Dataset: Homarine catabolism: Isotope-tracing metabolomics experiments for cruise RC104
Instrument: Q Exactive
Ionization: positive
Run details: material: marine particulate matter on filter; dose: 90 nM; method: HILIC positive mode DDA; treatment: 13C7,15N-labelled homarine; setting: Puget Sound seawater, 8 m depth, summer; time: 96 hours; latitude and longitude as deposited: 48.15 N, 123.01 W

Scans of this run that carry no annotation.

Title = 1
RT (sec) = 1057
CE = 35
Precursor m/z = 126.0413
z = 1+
m/e;Abund (%)
102.0223;100
121.0150;91
103.0257;78
101.0254;73
120.0326;61
119.0355;58
121.0358;45
109.0051;19
85.0514;18
118.0352;17
100.0247;15
103.0191;14
120.0143;13
121.0304;12
58.0660;11
75.8898;11
120.9806;11
82.9244;11
52.9756;10
84.0123;10
55.0308;10
52.9692;9

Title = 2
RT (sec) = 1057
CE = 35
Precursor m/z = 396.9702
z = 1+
m/e;Abund (%)
192.9895;100
370.8981;100
216.0056;96
234.0163;95
326.8869;83
226.9322;82
210.9996;70
269.9694;66
84.9001;61
289.9209;60
100.0171;55
147.9428;50

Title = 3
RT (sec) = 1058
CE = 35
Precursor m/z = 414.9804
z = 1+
m/e;Abund (%)
251.9807;100
119.0859;96
217.1701;89
217.1825;66
138.1162;39
378.6530;36
70.9898;35
206.1683;32
327.3277;31
287.8484;30
279.1959;30
188.9582;30
167.1955;27
102.0181;27

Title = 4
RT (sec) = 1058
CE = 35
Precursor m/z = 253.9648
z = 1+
m/e;Abund (%)
230.9486;100
212.9381;86
214.2714;52
248.9469;49
253.9648;14
54.9036;4

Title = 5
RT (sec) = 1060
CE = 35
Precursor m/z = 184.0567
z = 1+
m/e;Abund (%)
156.0078;100
137.9976;100
179.0236;45
161.0408;42
155.0069;38
161.0136;33
135.0616;29
136.9965;28
117.0511;28
124.9999;25
118.0350;25
86.0970;24
179.0512;22
119.9879;22
136.0455;21
143.0302;15
178.0229;13
161.0590;9
60.0815;9
143.0486;8
160.0122;7
154.0103;6

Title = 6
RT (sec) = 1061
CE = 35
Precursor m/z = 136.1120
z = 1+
m/e;Abund (%)
136.1121;100
121.0887;3

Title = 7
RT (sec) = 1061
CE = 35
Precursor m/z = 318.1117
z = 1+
m/e;Abund (%)
313.1065;100
290.0906;79
295.0959;73
248.0438;48
254.0332;23
270.0644;21
288.0750;18
272.0797;17
272.0438;15
230.0333;13
318.1116;13
219.0175;9
268.0488;8
219.8625;7
294.9279;7
289.9240;6
286.0591;6
201.0065;5
277.0858;4
216.0178;3
128.0558;3
77.0090;3

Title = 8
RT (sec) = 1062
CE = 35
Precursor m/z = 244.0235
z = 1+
m/e;Abund (%)
197.9920;100
100.0248;44
179.9815;38
118.0351;36
238.9720;28
215.9567;25
233.9665;23
221.0079;19
218.7517;18
202.9971;16
226.1799;10
238.9346;9
238.9462;8
214.9559;8
85.0796;5
181.8679;5
107.0862;5
61.0720;4
57.0487;4
105.9775;4
104.0103;4
55.0054;4

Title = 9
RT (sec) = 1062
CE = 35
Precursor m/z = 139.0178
m/e;Abund (%)
56.9656;100
116.0022;27
134.0124;21
97.9917;16
66.8860;11
98.0264;9
83.9264;9
130.8415;9
91.0496;8
108.0494;8

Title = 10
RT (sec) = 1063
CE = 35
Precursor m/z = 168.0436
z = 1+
m/e;Abund (%)
145.0278;100
102.0223;78
120.0327;62
163.0383;32
122.0119;27
140.0222;13
163.0206;9
168.0435;8
84.0118;8
143.0485;5
104.0015;4
125.0381;4
78.0226;3
127.0175;3
101.0255;2
100.0250;2
140.0039;2
118.0350;2

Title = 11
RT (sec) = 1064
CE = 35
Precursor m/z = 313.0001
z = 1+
m/e;Abund (%)
91.0548;100
176.0252;63
158.0150;40
149.0235;38
153.0095;27
286.9066;23
134.9991;23
220.7423;22
181.0308;21
289.9417;20
304.9169;20
271.9293;15
199.0423;13
126.8331;10

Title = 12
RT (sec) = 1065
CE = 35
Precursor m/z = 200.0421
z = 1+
m/e;Abund (%)
177.0265;100
159.0161;67
154.0104;63
194.9867;62
135.9998;46
150.9765;32
152.9741;20
194.9247;16
153.0094;14
134.9989;14
132.9660;12
200.0430;10
80.0158;9
156.1030;9
182.0316;9
176.9808;9
87.8801;9
88.0928;9
74.0971;9
76.0051;8

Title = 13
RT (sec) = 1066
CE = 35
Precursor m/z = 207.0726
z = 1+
m/e;Abund (%)
143.0301;100
198.9707;34
161.0406;23
166.0463;22
118.0351;20
100.0249;17
190.1756;15
82.9105;15
82.9418;14
66.9385;14

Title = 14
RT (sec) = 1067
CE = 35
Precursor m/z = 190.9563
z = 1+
m/e;Abund (%)
190.9564;100
117.0743;9
172.2214;6
83.9688;6
166.9280;6
156.1272;5
132.8359;5
183.1172;5
178.9268;5
52.0219;5

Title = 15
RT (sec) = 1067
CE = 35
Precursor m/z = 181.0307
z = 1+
m/e;Abund (%)
153.0094;100
134.9989;89
176.0254;49
158.0148;34
116.9885;5
181.0309;2

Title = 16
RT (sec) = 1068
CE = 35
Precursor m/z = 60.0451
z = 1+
m/e;Abund (%)
60.0452;100
60.0645;48
60.0582;16

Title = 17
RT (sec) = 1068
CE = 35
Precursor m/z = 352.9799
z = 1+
m/e;Abund (%)
192.9892;100
210.9999;99
234.0159;80
216.0052;79
239.0212;37
326.8852;22
226.9070;21
167.1213;21
125.9092;20
209.9692;19
50.8967;18
251.9344;17
79.0723;16
87.0378;16

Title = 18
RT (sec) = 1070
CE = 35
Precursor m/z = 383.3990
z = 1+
m/e;Abund (%)
266.9567;100
282.9359;59
290.9235;58
308.9347;43
267.9584;43
334.9194;35
279.7929;34
72.9510;34
231.9828;31
255.9146;31
108.9268;30
52.0775;29

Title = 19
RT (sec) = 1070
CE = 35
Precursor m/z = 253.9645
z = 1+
m/e;Abund (%)
230.9487;100
212.9383;84
248.9468;55
220.0059;16
253.9644;12
204.8508;4
54.9623;4
106.0438;4

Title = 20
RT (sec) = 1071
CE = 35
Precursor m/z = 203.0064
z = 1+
m/e;Abund (%)
197.9917;100
100.0247;85
179.9907;54
118.0351;48
179.9812;48
198.0014;40
174.9851;22
156.9744;20
82.0144;11
161.0960;7
203.0068;6
128.9535;3
123.0405;3
141.0509;3

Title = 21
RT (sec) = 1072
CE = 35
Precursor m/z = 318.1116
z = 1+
m/e;Abund (%)
313.1064;100
295.0959;74
290.0904;71
248.0437;45
254.0331;22
270.0649;17
272.0435;17
272.0802;16
288.0748;15
318.1124;14
230.0333;10
219.0175;8
268.0486;7
289.9243;7
201.0066;6
218.8948;6
286.0589;5
293.0797;4
307.9348;3
294.9263;3
146.0662;3
253.0491;3

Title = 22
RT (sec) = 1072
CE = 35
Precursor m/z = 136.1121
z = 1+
m/e;Abund (%)
136.1121;100
121.0889;2

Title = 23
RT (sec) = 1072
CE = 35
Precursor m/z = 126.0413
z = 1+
m/e;Abund (%)
102.0223;100
103.0257;73
120.0327;64
121.0151;58
101.0256;55
121.0359;44
119.0358;43
85.0514;17
100.0249;13
118.0349;12
84.9604;10
76.0711;10
72.8759;10
73.9099;10
52.0283;9
74.9242;9
65.0445;8
104.1112;8

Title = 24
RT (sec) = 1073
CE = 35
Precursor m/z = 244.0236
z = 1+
m/e;Abund (%)
197.9921;100
100.0248;36
179.9814;33
118.0353;31
221.0082;23
233.9665;22
215.9565;22
238.9721;22
202.9972;17
226.1798;12
221.0658;10
238.9460;9
238.9335;8
221.0548;7
82.0143;7
78.9952;4
78.0648;4
51.9462;4
106.0814;4
139.9252;4

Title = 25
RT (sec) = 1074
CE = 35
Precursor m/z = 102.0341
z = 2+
m/e;Abund (%)
60.9584;100
97.0080;56
79.0185;51
56.9655;34
88.0236;27
74.0607;22
74.0971;15
120.0238;11
76.5158;10
90.5265;7
67.5106;6
59.0611;6
58.0659;5
99.5315;4
54.4767;4
123.7158;4
72.5756;4
66.7924;4
189.4854;4
50.7645;3
112.0789;3
69.6040;3

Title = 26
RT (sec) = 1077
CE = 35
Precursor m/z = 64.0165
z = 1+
m/e;Abund (%)
57.5542;100
55.7307;99
51.8375;97

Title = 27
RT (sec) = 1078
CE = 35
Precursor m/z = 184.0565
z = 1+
m/e;Abund (%)
137.9975;100
156.0078;93
161.0406;44
179.0239;43
161.0133;37
155.0069;37
135.0615;35
136.9963;33
117.0511;30
86.0970;28
119.9879;27
125.0001;19
179.0512;18
136.0454;18
118.0351;14
143.0302;13
178.0231;11
161.0590;8
154.0102;8
100.0249;8
143.0037;7
160.0125;7

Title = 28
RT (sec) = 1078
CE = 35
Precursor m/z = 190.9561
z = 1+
m/e;Abund (%)
190.9564;100
117.0743;9
148.1121;8
116.0703;6
168.0510;5

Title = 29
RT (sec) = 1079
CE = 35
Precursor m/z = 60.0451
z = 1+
m/e;Abund (%)
60.0451;100
60.0644;41
60.0581;14

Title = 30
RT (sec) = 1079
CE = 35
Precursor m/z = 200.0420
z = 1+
m/e;Abund (%)
177.0262;100
154.0102;66
135.9996;61
159.0157;54
194.9865;53
150.9762;29
152.9740;16
57.0707;15
74.0972;13
194.9249;12
168.9875;12
176.9807;11
176.0253;11
134.9997;11
134.9634;10
200.0425;10
134.0123;10
134.9580;10
132.9658;9
81.0704;9
75.9975;9
106.9004;9

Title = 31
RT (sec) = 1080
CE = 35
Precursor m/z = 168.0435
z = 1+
m/e;Abund (%)
145.0277;100
102.0223;73
120.0327;64
163.0382;31
122.0119;29
140.0222;14
163.0202;11
168.0436;10
84.0119;9
125.0381;5
143.0484;4
140.0042;4
127.0175;3
140.0277;3
119.0360;2
78.0226;2

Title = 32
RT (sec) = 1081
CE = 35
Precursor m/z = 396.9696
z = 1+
m/e;Abund (%)
215.0860;100
192.9896;23
234.0156;19
216.0049;18
210.9999;16
326.8865;16
370.8980;14
393.7877;11
104.1003;11
128.0012;10
251.9752;10
66.9562;10
59.9199;9
201.8800;9
197.1906;9
195.9125;8
103.9990;8

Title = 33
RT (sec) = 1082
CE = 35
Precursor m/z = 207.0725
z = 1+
m/e;Abund (%)
143.0302;100
198.9707;34
100.0247;22
161.0407;20
157.8369;18
72.8928;17
111.9108;16
66.9097;16

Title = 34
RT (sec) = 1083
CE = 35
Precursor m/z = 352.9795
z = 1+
m/e;Abund (%)
192.9896;100
216.0055;96
210.9996;93
234.0157;76
239.0217;31
123.0471;21
199.1320;18
111.0210;17
163.1172;16
180.8491;16
95.0295;15
124.8983;15

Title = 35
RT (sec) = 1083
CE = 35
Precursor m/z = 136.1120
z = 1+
m/e;Abund (%)
136.1121;100
121.0887;2

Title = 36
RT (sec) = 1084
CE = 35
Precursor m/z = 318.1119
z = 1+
m/e;Abund (%)
313.1064;100
290.0903;73
295.0958;67
248.0437;45
254.0331;26
288.0746;17
272.0797;17
270.0643;17
318.1120;14
230.0332;13
272.0438;12
268.0483;12
219.0169;10
286.0597;6
201.0069;6
289.9247;6
128.0559;5
293.0797;4
277.0855;3
146.0663;3
294.9272;2
234.0287;2

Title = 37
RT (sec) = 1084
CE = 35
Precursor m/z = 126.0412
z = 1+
m/e;Abund (%)
102.0223;100
121.0151;77
103.0256;67
120.0328;62
119.0357;54
101.0253;54
121.0362;51
85.0514;25
103.0193;17
100.0246;15
84.0565;15
84.9277;12
109.0051;12
120.0138;11
115.9213;10
123.0404;10
68.9262;9
51.0248;9

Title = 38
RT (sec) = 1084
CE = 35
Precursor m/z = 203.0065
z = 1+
m/e;Abund (%)
197.9919;100
100.0248;81
179.9909;63
118.0352;54
179.9814;52
198.0016;44
174.9852;24
156.9747;19
82.0144;9
203.0057;9
161.0963;8
128.9537;6
123.0407;4
141.0511;4
156.9674;3
156.9955;2
180.0116;2
178.0233;2
180.0206;2

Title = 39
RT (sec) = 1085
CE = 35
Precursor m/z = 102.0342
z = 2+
m/e;Abund (%)
60.9584;100
97.0080;58
79.0185;36
56.9656;34
88.0237;32
74.0607;22
120.0239;14
67.5105;12
74.0971;8
70.0134;6
78.9978;6
76.5159;6
90.5266;5
120.0327;4
73.1670;4
59.0611;4
73.1773;4
70.1599;4
58.0659;4
64.6500;4
194.1254;4
143.6484;4

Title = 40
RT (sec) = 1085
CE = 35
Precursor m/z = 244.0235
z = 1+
m/e;Abund (%)
197.9920;100
179.9812;38
100.0247;37
238.9720;34
118.0352;27
233.9671;25
215.9556;24
202.9973;16
221.0072;15
226.1801;13
220.2161;11
238.9344;10
210.0713;5
79.0972;5
70.0454;5
212.7581;5
198.1849;5
75.9279;5
82.0145;4

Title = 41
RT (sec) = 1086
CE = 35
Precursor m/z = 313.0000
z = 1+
m/e;Abund (%)
91.0548;100
176.0256;75
149.0235;51
158.0151;48
199.0417;44
289.9408;29
134.9993;28
271.9300;25
304.9163;24
286.9067;22
193.1344;18
307.9370;18
153.0097;18
181.0304;15
220.7506;14
116.9467;12
110.1009;12
53.9107;11

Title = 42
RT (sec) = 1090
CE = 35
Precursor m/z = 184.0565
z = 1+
m/e;Abund (%)
137.9976;100
156.0079;88
179.0239;47
161.0409;42
117.0511;34
155.0068;31
136.9965;28
135.0617;27
161.0136;26
136.0456;23
118.0352;22
86.0970;20
119.9876;19
124.9998;18
179.0509;14
143.0302;12
178.0233;8
100.0249;8
161.0589;7
138.0430;6
154.0102;5
160.0123;4

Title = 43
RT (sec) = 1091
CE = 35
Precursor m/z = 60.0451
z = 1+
m/e;Abund (%)
60.0451;100
60.0645;37

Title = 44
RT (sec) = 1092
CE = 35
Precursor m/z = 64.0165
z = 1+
m/e;Abund (%)
53.6436;100
60.9930;94

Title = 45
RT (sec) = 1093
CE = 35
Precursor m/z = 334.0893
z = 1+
m/e;Abund (%)
288.0576;100
306.0680;71
311.0737;13
286.0414;13
328.9044;9
246.0102;6
329.0842;6
216.9847;5

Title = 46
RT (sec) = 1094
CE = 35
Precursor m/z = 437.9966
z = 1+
m/e;Abund (%)
274.9596;100
72.8797;18
305.1524;15
83.0522;14
64.0975;14
67.0699;13

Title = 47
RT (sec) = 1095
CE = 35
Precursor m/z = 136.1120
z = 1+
m/e;Abund (%)
136.1121;100
121.0888;2

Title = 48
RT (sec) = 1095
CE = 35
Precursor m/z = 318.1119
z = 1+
m/e;Abund (%)
313.1063;100
290.0903;71
295.0958;68
248.0436;40
254.0331;21
288.0747;16
272.0800;15
270.0646;15
230.0331;12
272.0437;12
318.1116;11
268.0487;8
219.0172;7
201.0068;7
286.0596;5
277.0852;5
128.0558;3
289.9246;3
77.0089;3
293.0795;3
234.0273;3
294.9272;2

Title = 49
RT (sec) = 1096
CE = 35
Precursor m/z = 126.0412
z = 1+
m/e;Abund (%)
102.0223;100
121.0150;88
103.0255;77
101.0253;67
121.0359;62
120.0325;59
119.0361;48
120.0143;21
100.0247;19
109.0055;12
120.0443;11
101.0285;10

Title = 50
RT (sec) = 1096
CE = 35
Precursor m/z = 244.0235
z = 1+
m/e;Abund (%)
197.9918;100
214.2682;79
179.9813;50
100.0248;38
238.9725;26
221.0079;24
215.9564;24
118.0352;22
202.9973;21
233.9670;19
238.9348;18
226.1801;17
238.9463;12
232.9662;7
86.9960;6
122.9782;6
66.9607;6
134.9492;6
76.0193;6
122.8975;6
69.0150;5

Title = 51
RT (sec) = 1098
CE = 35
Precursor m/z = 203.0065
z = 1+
m/e;Abund (%)
197.9918;100
100.0248;78
179.9908;69
198.0015;58
179.9813;56
118.0352;52
174.9854;34
156.9748;20
161.0964;9
82.0144;9
128.9537;8
203.0070;7
156.9673;3
144.9276;3
123.0406;3
72.8746;3
127.0183;3
156.9959;3
141.0509;3
67.0709;2
124.8278;2
67.0017;2

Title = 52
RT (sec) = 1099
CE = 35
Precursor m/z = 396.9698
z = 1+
m/e;Abund (%)
192.9898;100
211.0004;87
234.0158;62
216.0056;60
226.9421;48
370.8970;43
326.8846;42
311.1545;41
382.4103;38
72.9808;35
329.9091;35
228.9198;35

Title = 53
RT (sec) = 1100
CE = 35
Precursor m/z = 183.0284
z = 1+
m/e;Abund (%)
155.0068;100
136.9964;76
178.0228;45
160.0122;30
135.9996;4
154.0101;4
118.9861;4
153.0094;3
183.0282;3
134.9992;3

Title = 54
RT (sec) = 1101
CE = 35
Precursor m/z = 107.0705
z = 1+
m/e;Abund (%)
56.0510;100
57.9210;89
91.0548;84
92.9704;81

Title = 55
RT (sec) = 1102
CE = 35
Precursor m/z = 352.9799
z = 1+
m/e;Abund (%)
192.9894;100
234.0160;77
216.0054;70
211.0005;58
326.8878;39
239.0218;16
295.7004;15
307.0605;15
61.9120;14
103.9306;13

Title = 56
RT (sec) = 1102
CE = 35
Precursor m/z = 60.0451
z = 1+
m/e;Abund (%)
60.0451;100
60.0644;30

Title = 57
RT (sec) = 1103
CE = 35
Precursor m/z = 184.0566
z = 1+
m/e;Abund (%)
137.9975;100
156.0077;92
179.0238;44
161.0408;38
155.0067;36
117.0511;32
161.0135;30
136.9964;28
136.0454;24
118.0351;22
135.0614;21
119.9878;19
86.0970;18
125.0001;16
178.0230;15
143.0303;15
179.0514;13
161.0591;9
160.0123;9
143.0485;7
154.0101;6
60.0816;4

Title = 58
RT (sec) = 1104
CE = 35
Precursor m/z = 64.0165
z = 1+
m/e;Abund (%)
52.2758;100
55.9568;91

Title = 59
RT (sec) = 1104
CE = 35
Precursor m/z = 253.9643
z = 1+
m/e;Abund (%)
230.9486;100
212.9383;85
248.9470;62
219.1226;19
253.9643;11
95.0861;6
225.9418;6
75.9390;6
94.0924;5
117.0208;4
77.0332;4

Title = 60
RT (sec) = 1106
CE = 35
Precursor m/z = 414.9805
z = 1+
m/e;Abund (%)
215.7588;100
119.0859;49
251.9809;25
302.1176;16
311.3504;13
274.9975;13
183.0975;11
